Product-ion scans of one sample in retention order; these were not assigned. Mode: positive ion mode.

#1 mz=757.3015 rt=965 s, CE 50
"654.3593","100" "467.1889","45" "553.3107","44" "637.3286","37" "749.4241","29" "466.2752","29" "591.3069","25" "733.4071","24" "400.1636","23" "475.2639","22"

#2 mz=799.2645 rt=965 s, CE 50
"654.3610","100" "767.4475","93" "768.4480","82" "607.3393","58" "524.2610","55" "681.6268","53" "647.2730","53" "553.3103","50" "445.3653","47"

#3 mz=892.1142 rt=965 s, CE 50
"767.4482","100" "654.3671","100" "831.4552","74" "553.3083","73" "709.3875","71" "777.4045","66" "749.4427","53" "566.2822","50"

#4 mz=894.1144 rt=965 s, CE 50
"767.4467","100" "654.3632","79" "816.6373","54" "656.3555","47"

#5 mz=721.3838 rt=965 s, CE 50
"476.7929","100" "513.2604","79" "578.6773","70"

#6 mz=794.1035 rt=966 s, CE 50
"110.0716","100" "228.4268","68" "568.0220","54" "513.6363","51" "107.1925","47" "576.1252","46"

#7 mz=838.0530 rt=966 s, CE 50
"110.0714","100" "94.0845","43" "129.1017","40" "605.0939","38" "253.1345","37" "337.9377","37" "120.0813","37" "101.9464","34"

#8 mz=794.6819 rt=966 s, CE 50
"84.0808","100" "110.0714","97" "86.0962","87" "120.0805","72" "254.2335","46"

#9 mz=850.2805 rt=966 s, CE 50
"768.4516","100" "654.3524","99"

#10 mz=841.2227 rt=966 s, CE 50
"654.3572","100" "767.4440","88" "553.3104","45" "749.4468","35" "768.4472","33" "772.4304","32" "655.3618","32" "467.1895","32" "637.3341","29" "524.2474","25" "726.3808","25" "813.4312","23" "820.4834","23" "656.3674","22" "400.1614","21" "466.2763","21" "538.2260","21" "484.2863","20" "750.4371","20" "636.8441","19" "773.4299","19" "497.2145","19" "708.3532","19" "554.2935","18" "772.9313","18" "839.4475","16"

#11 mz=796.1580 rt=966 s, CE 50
"554.7805","100"

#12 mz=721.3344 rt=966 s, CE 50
"713.2080","100"

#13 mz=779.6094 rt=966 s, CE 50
"4178.5288","100" "789.9913","92" "1881.8838","79" "2029.4321","78" "1231.1318","70"

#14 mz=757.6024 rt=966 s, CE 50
"654.3607","100" "656.3619","62" "637.3258","57" "553.3016","51" "655.3526","45" "718.3857","44"

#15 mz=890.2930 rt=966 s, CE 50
"767.4395","100" "654.3563","79" "553.3099","43" "749.4401","41" "655.3630","39" "772.4276","36" "866.5104","34" "637.3366","33" "768.4464","33" "467.1852","29" "795.4100","27" "524.2486","26" "546.2621","25" "621.3481","25" "813.4288","25" "607.3425","24" "400.1632","24" "854.4771","23" "538.2241","22" "807.4221","22" "851.4634","22" "820.4894","21" "428.2487","21" "726.3867","21" "497.2150","21" "636.8467","20"

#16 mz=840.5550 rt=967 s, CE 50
"654.3622","100" "767.4443","81" "693.3870","53" "772.4274","49" "538.2291","41" "525.6000","39" "629.3256","39"

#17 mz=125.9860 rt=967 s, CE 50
"84.9598","100" "108.0450","98" "49.0672","77" "53.7451","74" "78.4774","72" "123.7827","71" "47.7477","71" "84.7872","69"

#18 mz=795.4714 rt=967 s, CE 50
"110.0716","100" "120.0809","87" "84.0807","83" "86.0963","77" "671.8560","52" "399.8152","46" "560.2582","42"

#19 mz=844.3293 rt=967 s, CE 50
"654.3626","100" "693.8876","54" "749.4283","54" "693.3751","53" "477.8355","50" "637.3292","49" "650.9076","49" "553.3088","47"

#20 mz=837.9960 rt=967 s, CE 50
"110.0715","100" "120.0807","43" "325.9826","31" "773.3748","28" "297.0611","28" "343.6613","27"

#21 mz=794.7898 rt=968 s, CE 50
"110.0715","100" "84.0806","68" "86.0958","60" "121.8164","49"

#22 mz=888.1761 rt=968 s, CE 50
"571.7499","100" "879.9990","94" "626.1010","79"

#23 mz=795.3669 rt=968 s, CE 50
"110.0713","100" "199.2618","51" "245.2547","50" "94.9855","46"

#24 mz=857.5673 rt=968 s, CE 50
"789.9832","100" "498.3196","91" "616.1501","91" "419.3314","85" "459.1315","85" "817.9852","85" "592.3500","84" "489.4156","82" "557.2432","80" "843.1836","78" "769.9186","78" "637.9413","77"

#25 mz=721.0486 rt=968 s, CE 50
"700.3811","100"

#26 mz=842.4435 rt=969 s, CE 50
"767.4364","100" "441.1950","75" "768.4481","75" "638.8743","68" "417.2170","59"

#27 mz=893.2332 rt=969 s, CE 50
"767.4407","100" "768.4460","88" "654.3563","77" "553.3130","58" "751.9194","53" "659.3601","52" "655.3703","51"

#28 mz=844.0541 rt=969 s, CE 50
"767.4366","100" "654.3568","82" "749.4344","68" "553.3118","53" "524.2536","52" "655.3634","49" "497.2235","42" "610.3401","41"

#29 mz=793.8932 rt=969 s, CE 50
"110.0715","100" "147.9121","53" "772.6790","52" "212.8169","49"

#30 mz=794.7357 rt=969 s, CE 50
"110.0716","100" "84.0805","56" "219.0543","51" "113.0775","47" "120.0811","46" "639.0457","44" "590.3781","44"

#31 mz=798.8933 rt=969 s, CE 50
"767.4454","100" "654.3647","79" "701.2090","74"

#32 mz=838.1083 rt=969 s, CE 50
"110.0714","100" "129.1030","50" "120.0817","34" "393.0174","29" "143.0069","28" "98.8945","26" "276.7428","26" "117.0789","24"

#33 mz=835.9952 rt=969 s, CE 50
"110.0715","100" "129.1022","32" "120.0807","27" "129.7387","11"

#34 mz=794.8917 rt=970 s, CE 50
"110.0713","100" "84.0806","65" "462.6612","44" "176.1623","41"

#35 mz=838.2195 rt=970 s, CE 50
"110.0715","100" "228.4306","32" "129.1019","31" "240.6093","28" "129.6819","27" "380.3379","26" "197.3311","25" "134.5610","24"

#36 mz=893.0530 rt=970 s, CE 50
"654.3591","100" "767.4417","81" "890.4796","69" "768.4427","51"

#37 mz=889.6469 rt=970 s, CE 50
"611.7881","100"

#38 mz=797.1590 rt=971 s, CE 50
"654.3571","100" "767.4419","86" "553.3101","46" "467.1889","46" "768.4482","46" "655.3600","37" "637.3251","34" "636.8495","29" "749.4466","28" "693.3901","26" "656.3705","25" "750.4351","25" "593.3370","25" "524.2521","25" "772.9323","24" "445.2064","24" "538.2280","24" "621.3457","23" "466.2810","21" "599.3348","21" "635.3361","21" "794.9415","21" "772.4169","20" "554.3004","19" "678.3682","19"

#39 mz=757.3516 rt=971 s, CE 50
"654.3596","100" "553.3060","88" "467.1924","72" "637.3358","69" "524.2534","62" "755.2625","54" "752.4327","48" "737.4107","47" "673.3434","47" "412.2152","43" "554.2929","42"

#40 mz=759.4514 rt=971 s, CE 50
"706.4156","100"

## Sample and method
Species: Homo sapiens (uninfected)
Acquired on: Thermo Orbitrap Exploris 240
Treatment: vehicle (DMSO)
Health: uninfected
Time: 8 h
Material: red blood cells
Sample: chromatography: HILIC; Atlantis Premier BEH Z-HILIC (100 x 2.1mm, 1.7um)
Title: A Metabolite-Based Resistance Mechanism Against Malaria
